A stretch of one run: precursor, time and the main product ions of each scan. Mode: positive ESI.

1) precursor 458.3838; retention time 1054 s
56.932:103 73.003:65 74.055:139 81.007:79 91.098:49 95.002:42 97.085:51 109.087:69 117.102:56 123.121:85 127.106:779 128.158:386 147.032:71 148.947:178 159.083:56 164.973:42 167.018:177 201.997:39 203.190:42 221.081:151 225.068:327 226.977:48 239.080:212 265.292:50 284.784:40 291.161:76 295.171:75 298.993:241 309.230:77 313.382:127 347.144:319 381.279:346 386.140:36 403.292:999 441.380:79 442.069:50

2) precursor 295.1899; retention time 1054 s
57.012:178 69.018:41 71.002:35 73.005:225 83.045:40 85.020:35 91.004:231 95.115:72 97.048:31 109.109:52 123.121:41 133.171:36 137.085:36 221.030:65 225.050:999 226.972:188 229.054:32 239.142:38 249.170:30 277.187:73

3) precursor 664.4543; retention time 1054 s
86.025:32 184.045:999 185.047:293 186.122:145 336.394:43 542.456:117

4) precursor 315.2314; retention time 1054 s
54.910:91 56.897:190 58.059:72 69.034:90 71.038:127 74.953:61 81.039:147 83.050:78 84.989:92 95.027:71 97.072:119 102.070:340 107.078:56 116.998:75 121.098:71 123.023:118 133.067:107 134.017:163 139.113:136 140.155:108 149.048:70 159.094:596 160.092:456 173.089:129 174.076:327 176.025:214 186.057:187 203.234:62 204.107:101 214.114:88 216.141:999 242.162:61 254.259:138 256.037:164 257.206:61 260.257:57

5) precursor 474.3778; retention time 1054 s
56.894:50 60.016:53 70.994:34 81.035:58 83.111:49 85.031:44 88.013:124 95.130:264 109.103:42 119.126:134 123.085:98 135.036:37 141.061:63 142.916:31 159.044:91 197.041:58 215.110:343 216.065:52 225.208:49 239.054:33 245.083:34 298.940:51 299.284:452 313.228:37 327.320:65 337.163:34 355.188:703 397.222:69 401.192:46 418.294:33 439.385:999 456.257:76

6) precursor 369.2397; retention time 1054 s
84.089:113 85.061:39 102.104:504 103.115:147 149.070:126 167.025:108 299.075:131 311.296:187 312.333:999 327.098:52

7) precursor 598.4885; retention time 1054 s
71.105:91 84.041:55 85.015:34 88.001:41 89.047:395 96.939:34 104.114:47 111.096:50 118.936:53 123.166:258 124.138:42 125.024:42 133.034:241 177.025:69 184.091:65 221.077:41 283.310:53 299.137:60 340.341:999 340.786:41 343.148:39 354.338:35 366.416:84 371.210:35 398.305:207 398.680:68 471.321:38 485.288:52 496.401:40 499.392:41 527.418:216 539.403:120 539.710:34 545.283:56 563.587:39 580.338:39

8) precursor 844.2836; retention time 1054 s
120.023:40 166.057:44 184.058:101 195.194:47 196.141:50 251.980:56 361.020:43 428.125:56 504.182:47 557.214:85 557.684:55 558.093:42 570.045:56 583.693:63 585.196:70 598.102:75 598.947:51 613.071:92 627.099:45 628.052:51 630.246:42 656.144:60 684.125:104 684.857:76 685.292:253 713.133:60 740.399:51 742.152:134 742.636:75 743.177:999 745.215:47 757.361:40 769.343:43 771.535:47 782.292:62 827.490:160

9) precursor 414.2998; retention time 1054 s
56.967:68 66.949:39 69.059:42 70.996:68 73.962:39 76.053:180 81.021:117 83.081:41 85.096:76 95.105:82 97.052:35 100.034:34 108.982:55 110.001:37 119.096:39 121.104:92 133.000:50 150.142:44 156.906:46 158.031:101 161.069:61 164.997:36 175.027:39 176.191:266 199.138:36 201.149:39 270.995:40 308.284:999 313.791:40 321.350:113 339.239:226 361.197:44 369.108:34 370.392:85 379.335:35 396.284:359

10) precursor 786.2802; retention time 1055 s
69.010:31 71.042:64 81.067:102 83.018:61 84.946:36 95.087:151 97.125:48 99.103:98 109.102:119 112.143:45 121.059:40 123.068:66 126.062:46 137.105:32 140.063:52 168.076:111 182.202:45 184.069:334 196.107:65 210.248:61 214.158:62 224.192:31 234.150:46 264.290:31 290.232:353 308.294:999

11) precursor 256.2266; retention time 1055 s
42.905:58 54.949:514 56.998:472 59.993:105 66.972:349 69.048:901 71.100:106 74.017:79 79.105:84 81.072:801 83.092:622 84.995:107 89.086:63 91.117:76 93.043:146 95.052:999 99.014:67 100.029:64 102.059:198 105.107:73 109.109:566 111.098:220 121.045:359 123.149:299 125.034:107 133.147:207 134.984:101 137.104:213 138.995:100 147.148:107 151.074:110 172.044:67 203.172:119 214.272:68 221.155:100 238.203:142

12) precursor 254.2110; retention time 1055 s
54.922:151 56.923:216 66.963:472 68.939:310 78.979:204 81.066:616 83.084:195 84.978:95 91.081:78 93.024:326 95.066:999 97.129:289 99.094:67 100.037:62 107.059:307 109.092:548 110.094:66 111.081:79 119.162:167 121.140:664 123.145:179 124.988:62 133.039:86 135.041:448 137.067:145 141.019:81 141.947:74 145.044:169 149.105:118 152.137:65 159.092:75 191.225:71 200.922:77 207.979:63 236.069:79 237.130:107

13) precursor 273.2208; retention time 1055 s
54.901:394 57.045:651 58.004:233 66.918:594 68.978:988 70.073:116 71.045:226 79.069:109 81.058:689 83.034:999 85.037:306 93.085:359 95.103:816 97.036:895 100.010:164 106.998:297 109.068:901 110.026:101 121.094:716 123.029:240 125.140:308 135.088:758 139.048:183 142.030:89 147.984:122 149.102:357 152.908:103 156.123:93 169.951:93 191.217:575 194.930:125 201.222:92 209.139:608 216.088:118 226.166:90 253.981:113

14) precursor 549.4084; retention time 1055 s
95.062:233 105.095:176 109.050:263 118.996:354 121.039:349 123.027:281 133.109:999 135.152:342 137.043:362 145.058:487 147.033:202 151.051:175 157.048:230 159.068:165 171.095:214 173.131:429 175.154:279 183.079:168 184.119:380 197.119:292 199.192:298 209.037:202 211.136:250 213.140:205 223.053:215 225.217:181 239.170:168 249.060:172 253.266:160 263.116:181 279.140:191 283.214:194 345.312:199 427.396:223 513.547:212 531.543:326

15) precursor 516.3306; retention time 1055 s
56.935:81 71.035:85 74.069:305 85.024:456 88.010:239 88.991:103 91.091:76 104.091:120 113.119:69 119.074:999 121.085:75 125.119:76 133.008:101 135.160:221 137.055:583 157.154:90 184.970:399 203.089:498 275.156:74 299.175:101 314.203:148 318.043:89 327.238:128 339.294:81 355.069:120 375.287:69 378.332:85 415.155:167 431.247:405 441.330:78 443.294:69 457.117:111 457.423:72 481.196:89 498.158:101 498.494:155

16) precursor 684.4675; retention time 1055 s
73.007:42 102.131:31 144.913:32 184.050:39 221.077:49 225.078:39 239.193:34 283.261:134 284.979:35 340.351:999 353.285:968 354.292:968 355.126:110 359.027:218 366.381:34 429.078:115 501.346:137 625.403:106

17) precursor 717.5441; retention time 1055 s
184.068:999 185.042:204 353.294:30 379.314:33 386.343:34 387.252:66

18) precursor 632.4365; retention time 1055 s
83.031:53 94.989:31 111.039:88 128.998:34 157.000:72 175.044:92 184.070:68 185.088:132 213.089:607 231.107:146 239.295:48 313.205:165 341.196:100 359.180:252 441.317:230 469.391:999 597.432:114

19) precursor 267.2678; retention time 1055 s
54.899:239 56.991:999 66.903:229 69.028:335 71.067:670 72.981:55 81.012:424 82.993:381 85.052:241 95.073:524 99.014:225 101.010:61 107.050:82 109.099:479 111.128:149 121.102:89 123.100:286 133.088:126 135.131:77 137.058:145 147.071:75 148.971:91 151.093:106 153.171:52 157.031:84 165.059:127 169.104:89 179.056:60 183.121:61 193.098:108 197.066:72 207.055:128 209.166:58 211.195:141 225.263:90 249.072:181

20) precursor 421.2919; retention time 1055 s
56.949:37 69.027:31 71.088:45 81.089:43 83.079:25 85.049:40 90.996:26 93.035:22 95.000:106 97.032:38 105.012:17 109.096:41 111.102:40 119.156:23 121.070:30 123.096:38 125.136:22 133.138:22 135.043:38 149.031:50 151.074:57 154.939:23 171.096:106 172.090:88 197.060:28 239.209:19 265.158:29 309.119:89 345.305:16 353.278:63 361.383:17 365.278:133 385.357:58 403.402:255 404.236:16 421.296:999

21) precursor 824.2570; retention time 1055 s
81.087:45 84.038:38 102.071:52 123.089:80 124.085:40 184.139:135 202.202:154 283.173:87 284.195:193 285.118:97 324.343:36 340.396:999 341.346:861 367.365:45 402.195:90 403.166:55 423.059:39 465.746:35 486.714:34 584.453:41 623.731:60 624.499:316 624.975:32 706.703:39

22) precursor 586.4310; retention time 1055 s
66.927:77 81.047:38 83.029:31 85.037:33 86.115:36 95.097:226 102.120:45 104.069:341 109.089:44 111.100:40 113.054:46 123.096:68 133.081:84 141.029:93 149.016:45 159.028:52 182.949:32 184.027:59 225.134:33 299.122:35 327.267:788 411.315:599 425.436:37 439.444:999 439.896:53 445.338:31 454.240:30 526.727:46 533.381:43 568.468:49

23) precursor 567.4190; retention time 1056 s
93.074:303 104.116:297 107.105:342 109.083:393 119.063:448 121.093:344 123.063:403 124.995:284 133.006:707 135.052:523 137.111:481 147.024:568 149.109:334 157.009:318 159.047:334 173.117:578 175.172:365 184.129:337 189.089:285 191.132:530 199.101:444 201.250:265 201.905:245 209.044:369 225.122:535 237.097:704 283.312:347 345.274:397 353.269:387 363.315:352 426.433:245 429.301:720 507.432:613 508.203:415 531.355:464 549.442:999

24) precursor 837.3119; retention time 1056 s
83.039:388 84.002:471 95.035:976 96.105:460 97.037:361 104.123:553 123.082:999 124.107:271 135.002:483 146.912:308 151.037:283 162.062:404 163.014:384 164.131:710 168.097:599 184.122:536 205.880:317 222.084:576 224.113:485 224.906:354 243.055:376 280.350:503 286.972:423 355.855:536 357.030:271 360.162:563 361.993:281 461.186:324 541.505:264 587.907:465 621.078:608 642.327:368 700.370:280 742.190:301 802.469:472 810.557:562

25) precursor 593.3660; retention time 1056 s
70.999:38 80.881:33 104.076:52 134.970:34 148.948:61 153.126:40 169.070:31 184.077:999 209.048:32 239.141:54 239.981:30 319.041:83 320.059:105 337.000:32 338.126:118 352.677:40 353.134:34 354.368:36 389.234:51 426.222:120 437.209:31 442.447:66 447.155:108 448.350:521 453.439:40 462.667:33 463.235:94 464.237:601 509.159:31 541.259:90 558.475:63 559.416:38 576.098:41 576.512:94 576.887:37

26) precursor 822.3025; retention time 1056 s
81.074:45 202.078:133 283.328:87 284.148:143 324.263:39 340.289:999 366.307:64 402.243:76 422.479:46 623.527:324

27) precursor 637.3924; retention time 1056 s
81.080:47 109.065:32 184.111:219 203.075:60 337.099:69 337.950:38 375.992:34 393.112:109 464.234:43 469.261:30 470.107:126 491.244:46 492.329:90 497.197:37 505.199:30 525.168:98 526.014:152 526.321:213 581.195:163 582.213:999 582.784:95 585.133:40 585.587:107 620.808:37

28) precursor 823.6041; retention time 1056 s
81.050:40 84.084:55 102.063:32 123.157:170 184.083:70 202.035:155 203.116:32 283.261:111 284.201:283 285.167:105 324.216:37 340.333:999 341.386:860 366.374:67 367.314:85 402.271:107 403.263:79 623.472:85 624.589:460 706.578:58

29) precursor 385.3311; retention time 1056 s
57.019:100 67.068:54 69.030:117 71.029:76 73.052:147 81.032:109 83.036:95 85.091:57 91.069:165 95.117:103 97.120:105 99.005:369 102.032:111 109.117:77 111.037:71 121.076:66 123.033:141 135.130:59 148.881:243 159.946:62 167.010:158 221.060:367 225.021:999 227.036:154 239.110:389 243.985:75 281.017:68 287.180:57 295.121:152 299.024:251 304.271:87 322.284:79 329.104:115 339.405:357 349.352:88 367.253:68

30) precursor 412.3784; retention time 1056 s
57.071:34 58.014:31 62.001:38 71.027:31 81.058:79 83.999:48 123.148:259 140.113:76 145.056:37 184.054:166 202.102:436 283.277:417 311.373:105 312.297:999 312.825:56 324.274:81 325.273:58 340.340:423 341.283:117 356.280:46 368.359:472 394.392:55

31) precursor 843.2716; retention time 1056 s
104.143:226 125.039:233 150.994:252 184.103:447 236.108:349 249.226:275 263.095:332 267.257:363 322.223:318 367.170:236 431.932:250 495.342:247 513.209:660 566.630:387 570.261:246 570.869:311 629.040:228 635.027:249 640.794:243 643.019:634 647.256:249 669.019:257 675.991:350 683.153:314 697.130:229 713.259:665 725.116:305 727.303:668 740.256:469 741.292:999 755.133:985 771.359:311 783.135:287 785.510:265 796.882:264 825.322:347

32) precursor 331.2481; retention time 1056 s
55.062:41 57.034:725 67.041:228 69.084:293 71.047:999 75.067:56 81.112:486 83.096:451 85.092:731 89.052:33 95.029:885 97.125:318 99.053:76 103.081:35 111.106:124 125.166:32 137.075:89 139.121:57 151.104:39 157.110:52 221.216:43 239.266:184 257.247:178 313.296:850

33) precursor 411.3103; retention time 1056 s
56.963:218 66.978:116 69.048:67 71.027:450 81.007:195 83.028:126 85.104:140 95.044:171 99.040:330 109.113:142 111.149:43 113.042:73 121.077:48 123.089:74 133.021:51 137.051:56 142.055:37 154.931:43 159.018:40 174.975:277 231.056:36 239.299:32 243.118:50 270.252:83 272.943:34 299.069:200 311.250:32 326.975:107 351.149:35 354.262:51 355.245:999 367.367:62 369.145:61 375.352:46 393.177:51

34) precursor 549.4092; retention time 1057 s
73.011:54 85.984:61 91.080:58 104.144:628 149.045:213 166.980:190 184.053:964 221.091:652 223.186:37 225.011:493 226.975:74 239.065:999 281.122:61 295.177:332 298.992:345 313.248:65 354.961:47 355.289:71 369.129:314 491.352:58 532.426:207

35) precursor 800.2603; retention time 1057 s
71.074:31 81.081:67 83.108:57 111.126:36 113.107:61 121.011:64 137.074:38 149.102:70 184.122:111 192.006:42 228.007:32 238.199:42 252.270:67 261.129:113 278.194:999 278.942:46 294.279:128 304.268:333 322.333:267 560.594:33 659.423:63 782.355:70

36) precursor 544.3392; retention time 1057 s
86.102:94 88.069:38 102.070:56 104.058:784 146.955:34 184.091:999 383.313:36 397.279:65 411.393:62 425.185:33 485.296:412 526.321:128 544.344:597

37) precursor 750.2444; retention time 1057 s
67.019:66 68.974:419 69.956:55 70.942:40 74.005:150 81.030:219 83.098:464 83.996:58 95.063:299 97.065:250 98.066:177 100.040:59 109.149:103 111.122:166 112.037:224 123.148:61 126.087:325 137.060:52 140.115:379 154.085:212 165.943:57 168.143:196 180.161:50 182.229:88 184.086:344 198.219:173 210.138:53 224.186:239 236.171:66 242.103:46 244.154:46 378.889:48 420.945:36 490.070:999 534.067:108 658.310:57

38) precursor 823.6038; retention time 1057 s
84.053:55 123.119:157 124.125:32 184.021:92 185.096:31 202.161:124 203.128:67 283.296:61 284.186:202 285.263:141 286.171:50 301.168:30 325.171:52 340.290:912 341.268:999 341.800:62 342.366:591 353.272:37 367.161:66 402.272:32 402.863:33 403.186:50 403.814:30 404.415:38 423.407:35 585.540:39 624.565:180 625.411:211 625.719:218 650.546:36 707.593:35

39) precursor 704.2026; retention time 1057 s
81.070:67 83.042:33 85.081:171 98.003:54 109.125:146 113.134:294 114.092:31 123.070:53 142.052:63 182.157:123 183.125:933 184.071:999 185.027:76 208.184:79 226.136:866

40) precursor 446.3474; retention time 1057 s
71.050:127 72.960:195 81.037:65 83.118:66 85.062:100 91.060:155 95.069:89 99.030:999 102.054:134 109.092:89 119.085:143 123.166:128 135.163:76 139.106:65 149.114:111 150.036:68 166.972:183 172.997:137 184.236:80 185.106:97 186.076:120 202.081:119 203.113:434 204.106:412 205.178:186 285.058:116 313.158:156 325.936:103 334.738:65 335.215:104 342.041:126 358.861:135 359.206:131 360.059:608 411.350:467 428.344:70

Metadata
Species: Homo sapiens
MS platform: Orbitrap Eclipse
Material: plasma (NIST SRM 1950 reference material)
Method: MS/MS in quadrupole linear ion trap
Study: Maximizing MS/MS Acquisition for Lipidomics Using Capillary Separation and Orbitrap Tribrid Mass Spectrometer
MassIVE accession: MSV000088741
